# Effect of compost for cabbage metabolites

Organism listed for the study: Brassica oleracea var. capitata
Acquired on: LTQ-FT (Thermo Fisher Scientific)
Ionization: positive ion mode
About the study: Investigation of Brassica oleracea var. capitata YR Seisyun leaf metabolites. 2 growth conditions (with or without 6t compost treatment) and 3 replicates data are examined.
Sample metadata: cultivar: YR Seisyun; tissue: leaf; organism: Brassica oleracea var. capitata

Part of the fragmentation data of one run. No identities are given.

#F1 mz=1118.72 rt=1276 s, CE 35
mz,intensity
393.26,10
423.23,61
501.62,16
535.91,15
760.23,97
761.39,36
762.09,83
779.07,36
920.47,22
923.03,41
938.47,100

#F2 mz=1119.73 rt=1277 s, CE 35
mz,intensity
371.47,37
439.55,29
456.05,57
809.39,22
918.58,65
957.01,70
967.96,79
1074.32,41
1086.16,100
1087.87,89
1101.44,24

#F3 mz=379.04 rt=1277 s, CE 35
mz,intensity
310.08,41
310.97,100

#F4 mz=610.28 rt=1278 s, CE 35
mz,intensity
195.09,14
236.19,8
365.20,12
366.23,5
368.21,11
397.30,97
398.27,26
436.21,13
448.20,100
449.22,26
577.28,22
578.38,9

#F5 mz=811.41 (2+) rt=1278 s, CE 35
mz,intensity
666.11,15
680.05,51
680.99,10
722.63,13
736.62,100
737.41,20
788.13,21
788.89,5
793.21,9
801.75,6
1065.47,8
1066.60,5
1164.52,14
1165.56,13
1221.60,6
1222.58,5

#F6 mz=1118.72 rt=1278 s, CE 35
mz,intensity
517.24,24
556.39,40
650.42,100
661.83,17
760.44,82
761.31,65
762.25,84
791.36,17
906.48,18
970.00,91
977.04,13
1072.63,13
1086.78,48
1089.51,34
1090.98,15

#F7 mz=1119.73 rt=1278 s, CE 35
mz,intensity
609.17,16
762.46,20
763.51,10
895.41,10
1026.37,12
1030.30,13
1066.88,4
1079.83,100
1080.70,51
1084.87,22
1096.01,12

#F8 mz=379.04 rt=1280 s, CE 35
mz,intensity
309.99,31
310.99,100

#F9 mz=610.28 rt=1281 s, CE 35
mz,intensity
195.08,17
236.14,6
365.27,13
368.13,11
397.26,100
398.38,28
436.10,16
448.23,98
449.29,27
577.29,22
578.30,12

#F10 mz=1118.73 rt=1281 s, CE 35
mz,intensity
586.68,12
599.11,46
666.32,48
759.35,73
760.25,75
892.24,14
922.23,62
930.45,12
956.23,85
1019.96,49
1086.77,100
1101.46,45

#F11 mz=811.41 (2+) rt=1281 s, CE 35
mz,intensity
666.08,11
679.88,31
680.54,27
722.90,14
727.68,5
736.58,100
737.45,17
788.12,19
789.07,4
793.21,4
793.95,5
801.74,6
994.52,4
1065.49,7
1066.52,5
1164.53,13
1165.59,11
1221.58,7
1222.55,4

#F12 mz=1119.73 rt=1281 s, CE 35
mz,intensity
832.10,56
957.24,54
980.68,25
983.36,88
985.10,44
1061.06,29
1092.27,100
1102.15,46

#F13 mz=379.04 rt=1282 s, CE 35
mz,intensity
309.98,31
310.99,100

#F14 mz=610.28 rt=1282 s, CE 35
mz,intensity
195.17,14
236.25,7
365.27,11
368.20,11
397.25,100
398.28,21
436.09,15
448.23,97
449.22,21
577.28,22
578.34,8

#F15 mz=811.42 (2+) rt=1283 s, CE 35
mz,intensity
666.19,16
680.19,55
680.96,14
722.40,5
723.04,16
736.71,100
737.47,32
788.18,16
788.87,9
793.55,9
801.75,6
1065.45,7
1066.45,6
1164.48,13
1165.63,14
1221.54,5
1222.56,6

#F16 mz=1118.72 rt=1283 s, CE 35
mz,intensity
500.36,17
501.44,26
653.43,47
670.55,23
682.31,28
762.38,17
889.85,31
953.16,19
1082.15,10
1087.20,100
1091.90,43
1100.26,90

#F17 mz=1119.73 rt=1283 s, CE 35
mz,intensity
589.72,100
691.46,32
1022.21,68
1028.53,36

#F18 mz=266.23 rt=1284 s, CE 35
mz,intensity
166.22,7
174.13,10
202.08,57
203.16,4
224.94,5
237.98,100
239.01,9
248.17,7
249.34,6
250.22,5
251.05,38

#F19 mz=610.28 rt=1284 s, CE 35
mz,intensity
195.18,18
236.28,8
365.24,12
366.29,5
368.21,10
397.27,98
398.29,33
436.09,16
448.24,100
449.19,32
577.29,23
578.38,14

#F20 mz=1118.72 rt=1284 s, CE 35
mz,intensity
538.99,100
663.50,48
676.02,87
961.05,60
1082.28,81

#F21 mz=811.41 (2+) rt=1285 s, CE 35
mz,intensity
666.17,18
679.91,41
680.56,38
722.74,14
723.62,6
727.87,7
736.35,70
737.06,100
788.13,23
789.04,7
793.20,10
794.08,6
801.75,5
994.44,4
1065.52,10
1066.56,8
1164.56,20
1165.53,18
1166.67,6
1221.60,7
1222.66,6

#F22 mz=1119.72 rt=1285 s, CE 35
mz,intensity
505.01,84
600.33,28
737.59,23
778.46,91
883.21,75
894.94,56
911.22,69
968.43,35
1021.47,26
1035.94,100
1102.75,75

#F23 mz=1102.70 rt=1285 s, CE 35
mz,intensity
339.20,4
485.33,23
486.32,14
504.29,7
607.30,9
608.31,8
647.24,32
648.30,19
665.32,100
666.29,67
891.38,6
892.33,13
893.43,5
970.72,5
971.49,5
1043.49,10
1044.46,18
1074.62,4
1083.54,19
1084.56,41

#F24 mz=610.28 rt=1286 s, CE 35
mz,intensity
195.10,14
236.22,8
365.23,11
366.23,7
368.19,12
397.23,94
398.33,32
436.20,16
437.19,5
448.18,100
449.20,34
577.33,21
578.40,13
592.25,5

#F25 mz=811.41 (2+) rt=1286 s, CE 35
mz,intensity
666.09,22
680.09,75
681.06,17
722.61,21
727.80,7
736.32,72
736.99,100
788.16,31
788.96,6
793.28,10
794.01,6
801.75,9
994.46,5
995.47,6
1065.52,12
1066.53,6
1164.54,25
1165.63,15
1166.65,5
1221.56,8
1222.58,8

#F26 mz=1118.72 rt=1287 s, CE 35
mz,intensity
376.22,24
626.55,39
699.54,31
739.39,54
842.43,25
940.54,39
956.40,12
1068.48,46
1103.41,100

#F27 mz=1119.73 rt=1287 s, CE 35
mz,intensity
321.31,36
375.29,37
394.14,10
668.85,5
687.20,17
710.19,35
813.04,100
937.27,30
985.88,26
1002.16,35
1028.31,15
1059.09,57
1082.93,79
1100.75,6

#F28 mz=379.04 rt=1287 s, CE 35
mz,intensity
309.99,32
310.99,100

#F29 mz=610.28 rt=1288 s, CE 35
mz,intensity
195.24,13
236.18,7
365.17,13
366.29,5
368.15,11
397.29,99
398.27,26
436.10,14
448.20,100
449.22,23
577.29,27
578.36,10

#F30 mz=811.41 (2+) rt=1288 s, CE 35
mz,intensity
666.23,15
679.81,24
680.51,43
722.76,11
736.65,100
737.47,24
788.21,18
788.96,7
793.65,10
801.70,5
994.59,4
1065.59,5
1066.52,8
1164.56,14
1165.54,14
1221.57,7
1222.53,7

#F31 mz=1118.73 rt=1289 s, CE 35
mz,intensity
339.35,23
383.03,35
486.08,86
540.07,18
714.51,89
732.23,88
838.07,32
893.04,72
893.89,100
1104.03,29

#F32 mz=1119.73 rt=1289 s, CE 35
mz,intensity
415.30,10
493.35,29
659.29,28
676.55,21
732.69,10
836.46,29
893.65,9
895.43,29
957.57,14
990.50,9
1087.49,6
1092.02,27
1097.49,19
1098.98,100
1100.85,15

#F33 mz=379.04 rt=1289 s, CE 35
mz,intensity
309.98,32
310.95,100

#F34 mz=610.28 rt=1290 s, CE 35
mz,intensity
195.09,12
236.25,6
365.20,10
366.28,4
368.21,11
397.25,100
398.24,27
436.08,14
448.22,95
449.27,27
577.29,21
578.27,11

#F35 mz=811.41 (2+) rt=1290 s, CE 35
mz,intensity
666.09,13
679.77,19
680.42,37
722.72,7
723.51,5
727.64,4
736.68,100
737.55,17
788.25,16
789.06,7
793.26,5
793.93,4
801.66,5
1065.55,6
1066.59,4
1164.47,10
1165.55,15
1166.60,5
1221.57,6
1222.49,8

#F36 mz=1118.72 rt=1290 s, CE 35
mz,intensity
538.57,14
628.01,46
668.49,63
691.44,100
752.26,32
793.41,12
820.37,6
909.07,11
945.83,13
1056.12,81
1056.94,29
1087.53,64
1090.62,22

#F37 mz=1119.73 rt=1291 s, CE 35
mz,intensity
828.48,27
834.60,36
877.08,35
941.24,100
957.26,53
988.05,67
1008.63,34

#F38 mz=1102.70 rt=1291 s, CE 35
mz,intensity
339.20,7
485.33,25
486.26,12
504.16,4
598.28,5
607.18,8
647.24,29
648.33,16
665.27,100
666.39,36
834.35,5
891.40,7
892.32,13
893.32,4
970.58,8
1043.46,14
1044.47,9
1083.51,21
1084.54,24

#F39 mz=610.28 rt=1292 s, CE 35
mz,intensity
195.15,13
236.17,7
365.25,11
366.18,5
368.17,12
397.24,90
398.22,28
436.12,12
448.21,100
449.17,25
577.29,21
578.28,10

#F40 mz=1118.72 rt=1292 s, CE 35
mz,intensity
426.85,9
450.36,30
465.25,6
708.52,27
894.17,19
1029.16,14
1056.29,100

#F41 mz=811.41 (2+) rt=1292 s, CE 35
mz,intensity
666.08,17
680.17,64
681.05,13
722.77,12
723.51,5
727.84,6
728.66,5
736.37,45
737.14,100
788.27,23
789.06,5
793.22,7
794.16,9
802.08,5
994.41,6
1065.53,9
1066.51,7
1164.56,12
1165.55,18
1166.55,4
1221.57,6
1222.61,10

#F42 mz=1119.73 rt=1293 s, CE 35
mz,intensity
620.53,34
820.78,43
866.52,40
891.81,18
926.71,40
946.40,37
957.23,100
1002.90,8
1090.17,45
1101.11,92

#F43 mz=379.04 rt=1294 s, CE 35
mz,intensity
309.90,30
311.01,100

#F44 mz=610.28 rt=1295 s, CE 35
mz,intensity
195.16,15
236.25,8
365.24,10
366.24,5
368.19,12
397.24,100
398.24,25
436.12,13
448.24,98
449.20,24
577.30,24
578.39,9

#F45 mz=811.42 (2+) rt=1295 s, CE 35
mz,intensity
665.79,4
666.53,13
680.17,53
681.01,13
722.78,12
727.94,8
736.70,100
737.49,31
788.19,17
788.91,5
793.26,6
994.47,4
995.58,4
1065.50,5
1066.51,6
1164.54,10
1165.62,13
1221.50,5
1222.55,8

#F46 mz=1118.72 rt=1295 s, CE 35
mz,intensity
502.21,6
603.35,11
767.51,8
924.97,37
956.58,20
957.37,11
966.61,11
999.96,25
1086.95,100
1099.17,40
1101.05,57

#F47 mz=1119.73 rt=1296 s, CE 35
mz,intensity
367.25,36
453.39,29
553.29,6
643.17,100
669.51,17
715.47,46
769.44,58
785.32,52
811.14,56
866.05,81
934.19,33
938.92,30
956.77,47
1024.26,52
1096.54,99
1101.25,34

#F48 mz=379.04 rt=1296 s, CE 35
mz,intensity
309.97,35
310.94,100

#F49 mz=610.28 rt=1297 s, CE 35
mz,intensity
195.07,14
236.15,8
365.27,12
368.19,12
397.26,100
398.29,25
436.11,13
448.24,97
449.34,26
577.30,23
578.42,8

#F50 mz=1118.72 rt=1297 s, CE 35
mz,intensity
755.87,35
775.87,64
871.66,100
893.95,33
939.18,22
956.08,72
1021.21,71
1082.04,70

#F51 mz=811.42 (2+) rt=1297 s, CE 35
mz,intensity
666.14,9
679.80,18
680.52,46
722.74,14
723.46,6
736.67,100
737.49,27
788.24,21
788.96,5
793.28,5
793.88,5
801.84,6
1065.49,5
1066.52,6
1164.53,12
1165.56,15
1221.49,5
1222.56,6
